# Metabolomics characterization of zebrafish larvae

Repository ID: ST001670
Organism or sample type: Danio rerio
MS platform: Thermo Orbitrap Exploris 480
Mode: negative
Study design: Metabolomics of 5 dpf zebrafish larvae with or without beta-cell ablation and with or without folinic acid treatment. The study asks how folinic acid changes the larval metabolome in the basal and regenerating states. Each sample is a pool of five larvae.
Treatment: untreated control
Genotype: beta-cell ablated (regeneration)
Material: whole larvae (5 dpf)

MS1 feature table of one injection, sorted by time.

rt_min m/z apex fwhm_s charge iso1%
5.74 788.522 8.2e4 39 - -
5.74 797.545 8.1e4 23 - -
5.75 163.046 4.2e5 28 - -
5.75 160.038 9.2e4 16 - -
5.77 159.028 3.9e5 16 - -
5.77 388.112 3.4e5 9 1 11
5.77 95.025 2.6e5 3 - -
5.77 337.062 1.1e5 20 - -
5.77 410.095 8.2e4 14 - -
5.77 253.050 7.4e4 17 - -
5.78 152.023 1.8e5 18 - -
5.80 159.034 1.2e5 14 - -
5.80 91.031 8.2e4 5 - -
5.81 108.020 1.3e5 16 - -
5.81 89.021 7.9e4 5 - -
5.82 152.029 5.9e5 18 - -
5.82 397.116 7.9e4 12 - -
5.83 293.151 1.3e5 20 - -
5.83 208.077 1.1e5 8 - -
5.83 165.005 8.0e4 13 - -
5.83 250.952 6.5e4 18 - -
5.84 865.579 1.5e5 33 1 32
5.84 151.034 6.6e4 8 - -
5.84 746.579 6.4e4 17 - -
5.84 202.091 5.9e4 19 - -
5.85 116.929 4.4e5 3 - -
5.85 873.576 1.1e5 51 - -
5.85 314.076 8.2e4 11 - -
5.85 297.244 7.0e4 111 - -
5.86 177.041 7.6e4 12 - -
5.87 184.019 1.6e5 15 - -
5.87 265.100 9.2e4 25 - -
5.87 303.130 7.8e4 14 - -
5.91 116.929 4.3e5 3 - -
5.91 114.031 1.3e5 5 - -
5.91 140.010 7.6e4 20 - -
5.92 206.078 8.5e4 16 - -
5.92 253.104 6.2e4 18 - -
5.94 79.030 5.8e5 23 1 6
5.94 97.004 1.1e5 18 - -
5.94 248.060 8.1e4 49 - -
5.96 236.043 2.2e5 12 - -
5.96 782.582 9.1e4 12 1 44
5.96 158.034 7.4e4 17 - -
5.99 163.072 1.3e5 18 - -
6.00 116.929 4.7e5 10 - -
6.00 199.049 2.5e5 20 - -
6.00 201.046 8.3e4 15 - -
6.00 746.513 8.0e4 37 - -
6.01 114.031 1.7e5 7 - -
6.01 103.015 9.4e4 5 - -
6.01 193.014 8.1e4 16 - -
6.01 188.951 7.1e4 11 - -
6.02 116.929 4.1e5 5 - -
6.06 265.075 2.5e5 57 - -
6.06 864.576 2.5e5 46 - -
6.06 114.031 1.7e5 5 - -
6.06 225.024 9.7e4 17 - -
6.07 851.563 3.1e5 26 1 36
6.07 763.511 2.5e5 39 - -
6.07 172.958 1.1e5 11 - -
6.07 194.906 6.6e4 6 - -
6.07 280.031 6.5e4 14 - -
6.07 243.081 6.4e4 12 - -
6.07 232.925 6.1e4 3 - -
6.08 220.084 6.5e4 14 - -
6.09 104.025 2.4e5 18 - -
6.09 799.559 6.1e4 30 - -
6.10 85.004 6.7e5 8 - -
6.10 762.508 5.6e5 41 - -
6.10 850.560 5.4e5 26 - -
6.10 251.059 3.4e5 40 1 9
6.10 222.100 1.7e5 16 - -
6.10 182.997 1.0e5 5 - -
6.10 876.576 7.8e4 17 - -
6.10 764.514 7.1e4 31 - -
6.10 243.124 6.8e4 7 - -
6.10 287.036 6.5e4 37 - -
6.11 238.996 4.2e5 17 1 10
6.11 99.009 3.1e5 46 - -
6.11 274.112 2.4e5 8 - -
6.11 165.023 1.2e5 73 - -
6.12 254.991 1.3e5 16 - -
6.13 139.985 2.6e5 8 - -
6.13 271.023 1.4e5 14 - -
6.13 231.087 1.1e5 5 - -
6.15 141.020 9.7e4 27 - -
6.16 229.156 5.8e5 13 1 15
6.16 210.044 1.6e5 5 - -
6.16 231.124 9.5e4 3 - -
6.16 223.002 9.3e4 13 - -
6.16 237.044 9.0e4 3 - -
6.16 292.086 8.1e4 4 - -
6.16 330.085 6.4e4 5 - -
6.16 275.115 6.1e4 8 - -
6.17 140.986 3.7e5 56 - -
6.17 112.986 3.7e5 10 - -
6.17 85.030 2.2e5 56 - -
6.17 229.108 1.7e5 7 - -
6.17 158.082 1.5e5 5 - -
